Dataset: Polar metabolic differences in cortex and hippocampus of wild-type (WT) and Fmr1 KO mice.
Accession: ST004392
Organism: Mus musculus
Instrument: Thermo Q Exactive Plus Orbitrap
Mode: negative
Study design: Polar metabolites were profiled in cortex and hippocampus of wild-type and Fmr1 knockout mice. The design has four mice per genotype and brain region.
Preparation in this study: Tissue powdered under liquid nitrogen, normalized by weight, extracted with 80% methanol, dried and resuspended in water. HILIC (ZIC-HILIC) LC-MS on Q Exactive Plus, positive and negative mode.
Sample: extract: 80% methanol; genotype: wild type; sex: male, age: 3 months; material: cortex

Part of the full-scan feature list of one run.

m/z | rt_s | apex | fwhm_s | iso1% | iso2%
243.062 | 503 | 5.1e4 | 16 | - | -
313.071 | 503 | 4.7e4 | 7 | - | -
596.085 | 504 | 9.9e4 | 9 | - | -
665.069 | 504 | 5.0e4 | 12 | - | -
281.045 | 504 | 4.9e4 | 14 | - | -
254.034 | 504 | 4.8e4 | 7 | - | -
308.032 | 504 | 3.2e4 | 10 | - | -
93.972 | 505 | 3.2e5 | 6 | - | -
123.961 | 505 | 3.2e5 | 7 | - | -
522.088 | 505 | 2.5e5 | 10 | - | -
253.002 | 505 | 2.2e5 | 8 | - | -
234.991 | 505 | 1.2e5 | 27 | - | -
374.053 | 505 | 9.2e4 | 4 | - | -
427.114 | 505 | 8.0e4 | 8 | - | -
124.027 | 505 | 6.8e4 | 6 | - | -
356.031 | 505 | 3.7e4 | 6 | - | -
630.121 | 505 | 1.7e5 | 9 | - | -
423.095 | 505 | 4.9e4 | 8 | - | -
356.976 | 505 | 3.7e4 | 7 | - | -
319.048 | 505 | 3.3e4 | 11 | - | -
99.044 | 506 | 2.0e5 | 16 | - | -
505.106 | 506 | 1.5e5 | 10 | - | -
162.048 | 506 | 1.2e5 | 17 | - | -
721.101 | 506 | 8.7e4 | 7 | - | -
357.027 | 506 | 8.4e4 | 9 | - | -
156.066 | 506 | 7.2e4 | 8 | - | -
390.049 | 506 | 5.9e4 | 12 | - | -
417.061 | 506 | 5.4e4 | 7 | - | -
273.042 | 506 | 4.7e4 | 10 | - | -
373.058 | 506 | 4.2e4 | 6 | - | -
328.046 | 506 | 3.3e4 | 4 | - | -
367.052 | 507 | 7.7e4 | 10 | - | -
292.046 | 507 | 3.4e4 | 10 | - | -
80.964 | 508 | 2.7e5 | 21 | - | -
145.050 | 508 | 2.2e5 | 13 | - | -
270.077 | 508 | 8.4e4 | 8 | - | -
107.049 | 508 | 7.9e4 | 6 | - | -
209.030 | 508 | 7.4e4 | 18 | - | -
366.139 | 508 | 6.9e4 | 17 | - | -
523.092 | 508 | 5.6e4 | 13 | - | -
393.048 | 508 | 5.6e4 | 23 | - | -
345.063 | 508 | 3.9e4 | 10 | - | -
85.028 | 509 | 2.7e5 | 17 | - | -
127.005 | 509 | 2.6e5 | 14 | - | -
175.013 | 509 | 2.4e5 | 10 | - | -
189.003 | 509 | 1.4e5 | 16 | - | -
113.034 | 509 | 1.3e5 | 16 | - | -
378.073 | 509 | 1.1e5 | 13 | - | -
185.081 | 509 | 8.4e4 | 7 | - | -
220.178 | 509 | 6.1e4 | 4 | - | -
503.043 | 509 | 3.9e4 | 13 | - | -
196.028 | 511 | 1.3e5 | 13 | - | -
204.051 | 511 | 1.1e5 | 14 | - | -
128.006 | 511 | 9.3e4 | 14 | - | -
270.992 | 511 | 6.1e4 | 6 | - | -
250.145 | 511 | 4.7e4 | 7 | - | -
681.121 | 511 | 7.8e4 | 16 | - | -
359.020 | 511 | 7.6e4 | 16 | - | -
502.050 | 511 | 6.6e4 | 11 | - | -
359.024 | 511 | 6.2e4 | 16 | - | -
646.049 | 511 | 3.0e4 | 16 | - | -
361.047 | 512 | 3.2e5 | 14 | - | -
874.096 | 512 | 2.9e5 | 11 | - | -
201.021 | 512 | 2.5e5 | 16 | - | -
121.040 | 512 | 2.3e5 | 81 | - | -
751.077 | 512 | 1.8e5 | 10 | - | -
396.006 | 512 | 1.4e5 | 10 | - | -
437.020 | 512 | 1.2e5 | 19 | 33 | -
163.999 | 512 | 1.1e5 | 10 | - | -
521.034 | 512 | 1.1e5 | 17 | - | -
376.031 | 512 | 9.2e4 | 11 | - | -
365.036 | 512 | 8.9e4 | 10 | - | -
278.002 | 512 | 8.2e4 | 17 | - | -
396.018 | 512 | 7.8e4 | 6 | - | -
76.519 | 512 | 6.2e4 | 6 | - | -
373.022 | 512 | 5.8e4 | 8 | - | -
548.045 | 512 | 4.8e4 | 18 | - | -
278.998 | 512 | 2.8e5 | 17 | - | -
668.057 | 512 | 9.0e4 | 10 | 19 | -
543.042 | 513 | 1.8e5 | 10 | 15 | -
235.170 | 513 | 7.5e4 | 6 | - | -
250.020 | 513 | 6.7e4 | 11 | - | -
265.148 | 513 | 6.0e4 | 3 | - | -
321.130 | 513 | 5.7e4 | 7 | - | -
322.021 | 514 | 1.2e5 | 11 | - | -
418.026 | 514 | 5.9e4 | 11 | - | -
286.978 | 515 | 9.4e4 | 21 | - | -
157.086 | 515 | 9.3e4 | 6 | - | -
335.095 | 515 | 8.6e4 | 21 | - | -
411.984 | 515 | 6.4e4 | 17 | - | -
312.172 | 515 | 5.5e4 | 3 | - | -
113.023 | 516 | 3.2e5 | 17 | - | -
556.106 | 516 | 1.6e5 | 10 | 36 | -
178.031 | 516 | 1.5e5 | 8 | - | -
170.045 | 516 | 1.3e5 | 6 | - | -
375.002 | 516 | 1.3e5 | 12 | 14 | -
578.088 | 516 | 7.7e4 | 6 | - | -
376.042 | 516 | 6.9e4 | 4 | - | -
670.053 | 516 | 4.6e4 | 8 | - | -
682.119 | 516 | 1.0e5 | 18 | 42 | 16
306.105 | 516 | 4.0e4 | 8 | - | -
301.967 | 516 | 3.3e4 | 27 | - | -
173.964 | 518 | 3.0e5 | 4 | - | -
174.062 | 518 | 2.9e5 | 6 | - | -
174.950 | 518 | 2.1e5 | 10 | - | -
466.124 | 518 | 6.6e4 | 4 | - | -
328.127 | 518 | 5.5e4 | 4 | - | -
362.050 | 518 | 5.5e4 | 14 | - | -
549.062 | 518 | 4.9e4 | 11 | - | -
523.029 | 518 | 4.5e4 | 10 | - | -
257.176 | 518 | 4.2e4 | 6 | - | -
589.093 | 518 | 4.1e4 | 14 | - | -
483.106 | 518 | 1.2e5 | 14 | 16 | -
341.109 | 518 | 3.4e4 | 18 | - | -
91.021 | 519 | 1.5e5 | 437 | - | -
175.001 | 519 | 1.2e5 | 10 | - | -
350.114 | 519 | 8.9e4 | 17 | - | -
627.122 | 519 | 6.7e4 | 4 | - | -
647.159 | 519 | 6.2e4 | 8 | - | -
356.060 | 519 | 4.8e4 | 16 | - | -
306.111 | 519 | 5.1e4 | 6 | - | -
264.109 | 520 | 9.0e4 | 16 | - | -
114.055 | 520 | 8.3e4 | 6 | - | -
306.025 | 520 | 6.1e4 | 6 | - | -
344.033 | 520 | 5.0e4 | 4 | - | -
306.132 | 520 | 4.9e4 | 4 | - | -
423.030 | 521 | 5.9e4 | 35 | - | -
130.044 | 522 | 1.4e5 | 7 | - | -
185.081 | 522 | 9.4e4 | 7 | - | -
560.080 | 522 | 7.8e4 | 4 | - | -
262.087 | 522 | 6.8e4 | 4 | - | -
281.045 | 522 | 6.7e4 | 6 | - | -
436.024 | 522 | 6.1e4 | 16 | - | -
283.192 | 522 | 6.0e4 | 4 | - | -
242.078 | 522 | 4.9e4 | 14 | - | -
431.122 | 522 | 4.1e4 | 10 | 32 | -
74.023 | 523 | 2.4e5 | 11 | - | -
358.058 | 523 | 1.3e5 | 14 | - | -
307.114 | 523 | 1.0e5 | 17 | - | -
84.044 | 523 | 8.9e4 | 8 | - | -
468.129 | 523 | 7.4e4 | 4 | - | -
357.063 | 523 | 6.0e4 | 11 | - | -
397.130 | 523 | 5.4e4 | 16 | - | -
288.066 | 523 | 3.2e5 | 20 | 16 | -
304.061 | 523 | 3.6e4 | 27 | - | -
293.030 | 523 | 3.2e4 | 16 | - | -
361.997 | 523 | 3.2e4 | 13 | - | -
129.091 | 525 | 2.4e5 | 197 | - | -
254.078 | 525 | 2.0e5 | 18 | - | -
339.063 | 525 | 9.8e4 | 16 | - | -
76.519 | 525 | 9.4e4 | 14 | - | -
72.008 | 525 | 9.1e4 | 7 | - | -
613.161 | 525 | 7.0e4 | 14 | - | -
310.077 | 525 | 5.4e4 | 4 | - | -
391.033 | 525 | 1.1e5 | 18 | - | -
299.056 | 526 | 2.8e5 | 12 | - | -
293.043 | 526 | 1.6e5 | 13 | - | -
260.089 | 526 | 8.7e4 | 6 | - | -
146.025 | 526 | 8.4e4 | 7 | - | -
235.170 | 526 | 8.0e4 | 4 | - | -
100.039 | 526 | 7.9e4 | 6 | - | -
490.095 | 526 | 6.8e4 | 11 | - | -
270.252 | 526 | 6.1e4 | 4 | - | -
521.102 | 526 | 5.3e4 | 4 | - | -
328.059 | 526 | 2.0e5 | 18 | - | -
372.055 | 526 | 3.2e4 | 20 | - | -
132.054 | 527 | 2.5e5 | 23 | - | -
309.076 | 527 | 2.3e5 | 20 | - | -
382.101 | 527 | 2.0e5 | 26 | 16 | -
122.984 | 527 | 1.6e5 | 25 | - | -
614.158 | 527 | 1.5e5 | 16 | 42 | 12
80.964 | 527 | 1.0e5 | 6 | - | -
228.099 | 527 | 7.9e4 | 17 | - | -
551.037 | 527 | 5.3e4 | 18 | - | -
482.122 | 528 | 1.1e5 | 14 | 15 | -
481.101 | 528 | 3.0e4 | 17 | - | -
70.028 | 529 | 2.4e5 | 23 | - | -
158.126 | 529 | 1.5e5 | 17 | - | -
101.059 | 529 | 1.5e5 | 7 | - | -
273.092 | 529 | 1.5e5 | 20 | - | -
168.042 | 529 | 1.3e5 | 7 | - | -
97.149 | 529 | 1.3e5 | 13 | - | -
453.073 | 529 | 1.0e5 | 20 | - | -
306.053 | 529 | 1.0e5 | 21 | - | -
306.254 | 529 | 5.2e4 | 6 | - | -
489.143 | 529 | 7.2e4 | 16 | - | -
330.064 | 529 | 5.8e4 | 23 | - | -
321.037 | 530 | 2.0e5 | 18 | - | -
521.133 | 530 | 1.6e5 | 14 | 34 | -
612.115 | 530 | 5.2e4 | 21 | - | -
664.191 | 531 | 6.2e4 | 13 | - | -
306.131 | 531 | 5.7e4 | 7 | - | -
503.108 | 531 | 5.2e4 | 17 | - | -
343.076 | 532 | 3.0e5 | 17 | 20 | -
130.054 | 532 | 1.7e5 | 14 | - | -
130.039 | 532 | 1.5e5 | 11 | - | -
154.061 | 532 | 1.5e5 | 23 | - | -
87.044 | 532 | 1.2e5 | 18 | - | -
390.081 | 532 | 1.1e5 | 11 | - | -
250.093 | 532 | 7.8e4 | 17 | - | -
281.045 | 532 | 5.9e4 | 3 | - | -
130.055 | 533 | 2.6e5 | 18 | - | -
315.081 | 533 | 2.0e5 | 17 | - | -
186.025 | 533 | 1.4e5 | 16 | - | -
90.043 | 533 | 7.6e4 | 7 | - | -
345.088 | 533 | 5.2e4 | 4 | - | -
572.163 | 533 | 5.3e4 | 10 | - | -
113.043 | 535 | 1.9e5 | 16 | - | -
357.107 | 535 | 1.4e5 | 14 | - | -
343.064 | 535 | 1.2e5 | 17 | - | -
532.155 | 535 | 1.0e5 | 15 | 25 | -
82.028 | 535 | 7.5e4 | 7 | - | -
271.228 | 535 | 6.3e4 | 4 | - | -
295.003 | 535 | 6.1e4 | 10 | - | -
397.114 | 535 | 6.1e4 | 13 | - | -
146.102 | 536 | 1.8e5 | 14 | - | -
97.149 | 536 | 1.2e5 | 14 | - | -
286.060 | 536 | 1.0e5 | 8 | - | -
315.069 | 536 | 6.5e4 | 18 | - | -
529.121 | 536 | 6.3e4 | 6 | - | -
411.078 | 536 | 5.0e4 | 13 | 30 | 100
387.046 | 536 | 3.9e4 | 16 | - | -
247.093 | 536 | 3.7e4 | 16 | - | -
478.090 | 537 | 2.3e5 | 12 | - | -
146.027 | 537 | 1.7e5 | 8 | - | -
329.112 | 537 | 1.7e5 | 14 | - | -
173.081 | 537 | 1.6e5 | 201 | - | -
126.030 | 537 | 1.3e5 | 57 | - | -
147.051 | 537 | 1.3e5 | 7 | - | -
146.025 | 537 | 1.2e5 | 13 | - | -
343.091 | 537 | 1.0e5 | 17 | - | -
84.044 | 537 | 8.8e4 | 6 | - | -
354.027 | 537 | 8.1e4 | 13 | - | -
315.096 | 537 | 7.4e4 | 4 | - | -
408.011 | 537 | 6.4e4 | 17 | - | -
480.183 | 538 | 3.1e4 | 18 | - | -
634.154 | 539 | 1.7e5 | 14 | - | -
536.096 | 539 | 1.6e5 | 13 | - | -
89.036 | 539 | 1.0e5 | 7 | - | -
75.007 | 539 | 9.3e4 | 6 | - | -
329.048 | 539 | 8.3e4 | 10 | - | -
595.044 | 539 | 7.8e4 | 14 | - | -
386.063 | 539 | 7.5e4 | 7 | - | -
495.101 | 539 | 6.0e4 | 13 | - | -
362.999 | 539 | 5.9e4 | 11 | - | -
336.999 | 539 | 5.4e4 | 17 | - | -
329.060 | 540 | 2.6e5 | 13 | - | -
301.053 | 540 | 1.5e5 | 14 | - | -
72.008 | 540 | 1.5e5 | 10 | - | -
131.047 | 540 | 1.1e5 | 6 | - | -
290.968 | 540 | 9.3e4 | 21 | - | -
229.028 | 540 | 7.4e4 | 7 | - | -
240.112 | 540 | 6.3e4 | 13 | - | -
302.055 | 540 | 6.0e4 | 13 | - | -
663.153 | 540 | 5.6e4 | 13 | 21 | -
670.167 | 540 | 4.6e4 | 3 | - | -
337.078 | 540 | 6.4e4 | 17 | 14 | -
635.158 | 540 | 3.6e4 | 16 | - | -
183.040 | 542 | 1.9e5 | 20 | - | -
334.126 | 542 | 1.8e5 | 14 | - | -
404.060 | 542 | 1.5e5 | 14 | - | -
166.028 | 542 | 1.1e5 | 7 | - | -
73.028 | 542 | 9.4e4 | 13 | - | -
448.043 | 542 | 6.7e4 | 24 | - | -
372.074 | 542 | 6.5e4 | 17 | - | -
115.039 | 542 | 6.4e4 | 6 | - | -
327.309 | 542 | 6.3e4 | 4 | - | -
220.178 | 542 | 5.8e4 | 4 | - | -
235.170 | 542 | 5.6e4 | 13 | - | -
449.990 | 542 | 5.2e4 | 4 | - | -
254.034 | 542 | 4.6e4 | 4 | - | -
623.053 | 542 | 5.8e4 | 14 | - | -
479.094 | 542 | 3.6e4 | 18 | - | -
368.037 | 542 | 3.5e4 | 16 | - | -
573.020 | 542 | 3.3e4 | 21 | - | -
399.119 | 542 | 3.2e4 | 25 | - | -
240.118 | 543 | 3.2e5 | 17 | - | -
131.081 | 543 | 2.6e5 | 17 | - | -
320.988 | 543 | 2.2e5 | 16 | - | -
662.149 | 543 | 2.0e5 | 12 | - | -
301.065 | 543 | 2.0e5 | 12 | - | -
504.000 | 543 | 1.6e5 | 17 | - | -
335.003 | 543 | 1.2e5 | 16 | - | -
96.976 | 543 | 1.1e5 | 29 | - | -
241.181 | 543 | 5.7e4 | 4 | - | -
248.043 | 543 | 5.2e4 | 10 | - | -
537.099 | 543 | 5.0e4 | 16 | - | -
656.041 | 543 | 4.3e4 | 14 | - | -
323.092 | 543 | 4.2e4 | 16 | - | -
272.054 | 543 | 6.0e4 | 11 | - | -
174.081 | 544 | 1.1e5 | 6 | - | -
472.062 | 544 | 5.4e4 | 10 | - | -
419.053 | 544 | 4.6e4 | 14 | - | -
249.035 | 544 | 4.4e4 | 4 | - | -
345.034 | 544 | 4.1e4 | 6 | - | -
504.078 | 545 | 1.1e5 | 15 | 16 | -
630.113 | 545 | 7.2e4 | 24 | - | -
536.138 | 545 | 5.2e4 | 15 | - | -
133.026 | 546 | 1.6e5 | 20 | - | -
326.961 | 546 | 6.7e4 | 13 | - | -
296.021 | 546 | 6.2e4 | 17 | - | -
335.129 | 546 | 4.3e4 | 11 | - | -
505.003 | 546 | 3.9e4 | 14 | - | -
282.038 | 546 | 3.8e4 | 19 | - | -
283.192 | 546 | 3.1e4 | 24 | - | -
598.037 | 546 | 3.0e4 | 14 | - | -
267.072 | 546 | 8.4e4 | 18 | - | -
581.028 | 546 | 4.1e4 | 16 | - | -
401.026 | 547 | 1.8e5 | 11 | 11 | -
230.022 | 547 | 1.5e5 | 17 | - | -
212.962 | 547 | 1.3e5 | 11 | - | -
142.050 | 547 | 1.2e5 | 18 | - | -
459.032 | 547 | 8.4e4 | 10 | - | -
448.005 | 547 | 8.4e4 | 16 | - | -
498.077 | 547 | 8.0e4 | 17 | - | -
173.009 | 547 | 7.5e4 | 36 | - | -
187.987 | 547 | 7.1e4 | 10 | - | -
164.071 | 547 | 6.8e4 | 32 | - | -
290.088 | 547 | 6.3e4 | 11 | - | -
621.141 | 547 | 6.1e4 | 16 | 25 | -
462.102 | 547 | 6.1e4 | 13 | - | -
169.098 | 547 | 5.6e4 | 48 | - | -
446.056 | 547 | 5.0e4 | 13 | - | -
554.051 | 547 | 5.0e4 | 10 | - | -
233.191 | 547 | 4.7e4 | 4 | - | -
370.054 | 547 | 4.5e4 | 13 | - | -
504.061 | 547 | 4.3e4 | 10 | - | -
581.125 | 547 | 4.1e4 | 20 | - | -
242.220 | 547 | 3.7e4 | 16 | - | -
405.044 | 547 | 3.6e4 | 10 | - | -
326.026 | 547 | 3.2e4 | 10 | - | -
303.536 | 547 | 3.0e4 | 3 | - | -
466.002 | 547 | 6.1e4 | 21 | - | -
416.027 | 547 | 5.9e4 | 18 | - | -
343.020 | 549 | 2.4e5 | 12 | 8 | -
174.114 | 549 | 2.1e5 | 6 | - | -
248.984 | 549 | 1.5e5 | 14 | - | -
447.991 | 549 | 1.3e5 | 17 | - | -
131.034 | 549 | 1.3e5 | 24 | - | -
270.968 | 549 | 7.4e4 | 14 | - | -
247.049 | 549 | 7.3e4 | 17 | - | -
169.985 | 549 | 3.7e4 | 13 | - | -
245.033 | 549 | 3.4e4 | 7 | - | -
460.993 | 549 | 3.1e4 | 11 | - | -
504.123 | 549 | 3.3e4 | 17 | - | -
186.040 | 550 | 3.2e5 | 17 | - | -
620.138 | 550 | 2.8e5 | 13 | - | -
132.024 | 550 | 2.6e5 | 7 | - | -
224.023 | 550 | 1.9e5 | 18 | - | -
553.048 | 550 | 1.7e5 | 11 | - | -
580.123 | 550 | 1.7e5 | 23 | - | -
304.044 | 550 | 1.2e5 | 13 | - | -
322.983 | 550 | 8.8e4 | 16 | - | -
306.989 | 550 | 6.4e4 | 16 | - | -
400.971 | 550 | 6.0e4 | 14 | - | -
195.050 | 550 | 5.9e4 | 10 | - | -
750.058 | 550 | 5.8e4 | 7 | - | -
446.119 | 550 | 5.6e4 | 14 | - | -
308.099 | 550 | 5.1e4 | 20 | - | -
678.023 | 550 | 3.5e4 | 10 | - | -
366.966 | 550 | 3.3e4 | 11 | - | -
564.134 | 550 | 1.1e5 | 12 | 27 | -
287.037 | 550 | 7.1e4 | 11 | - | -
684.052 | 550 | 6.8e4 | 15 | - | -
555.010 | 550 | 3.8e4 | 10 | - | -
323.045 | 550 | 3.3e4 | 21 | - | -
341.004 | 552 | 2.8e5 | 11 | 9 | 4
503.058 | 552 | 2.6e5 | 13 | - | -
614.144 | 552 | 2.6e5 | 21 | 26 | 6
287.050 | 552 | 2.4e5 | 13 | 17 | -
172.009 | 552 | 2.1e5 | 17 | - | -
132.024 | 552 | 1.8e5 | 6 | - | -
174.016 | 552 | 1.4e5 | 6 | - | -
302.028 | 552 | 9.2e4 | 14 | - | -
207.955 | 552 | 8.1e4 | 17 | - | -
113.023 | 552 | 4.9e4 | 7 | - | -
417.038 | 552 | 3.9e4 | 9 | - | -
220.147 | 552 | 3.8e4 | 5 | - | -
581.044 | 552 | 4.0e4 | 10 | - | -
547.084 | 553 | 1.8e5 | 13 | 18 | -
145.050 | 553 | 9.5e4 | 13 | - | -
609.084 | 553 | 9.3e4 | 25 | - | -
111.019 | 553 | 7.8e4 | 26 | - | -
112.984 | 553 | 5.9e4 | 59 | - | -
132.037 | 553 | 5.3e4 | 6 | - | -
548.150 | 553 | 4.8e4 | 17 | 48 | -
137.060 | 553 | 4.2e4 | 35 | - | -
268.086 | 553 | 4.1e4 | 20 | - | -
164.115 | 553 | 4.0e4 | 29 | - | -
86.023 | 553 | 3.9e4 | 19 | - | -
382.996 | 553 | 3.8e4 | 16 | - | -
177.028 | 553 | 3.5e4 | 6 | - | -
606.126 | 553 | 7.0e4 | 16 | - | -
261.038 | 553 | 5.0e4 | 18 | - | -
118.021 | 554 | 2.9e5 | 10 | - | -
132.035 | 554 | 1.5e5 | 7 | - | -
210.028 | 554 | 1.5e5 | 19 | - | -
429.059 | 554 | 1.4e5 | 17 | 19 | -
628.057 | 554 | 1.1e5 | 16 | - | -
552.994 | 554 | 1.0e5 | 11 | 18 | -
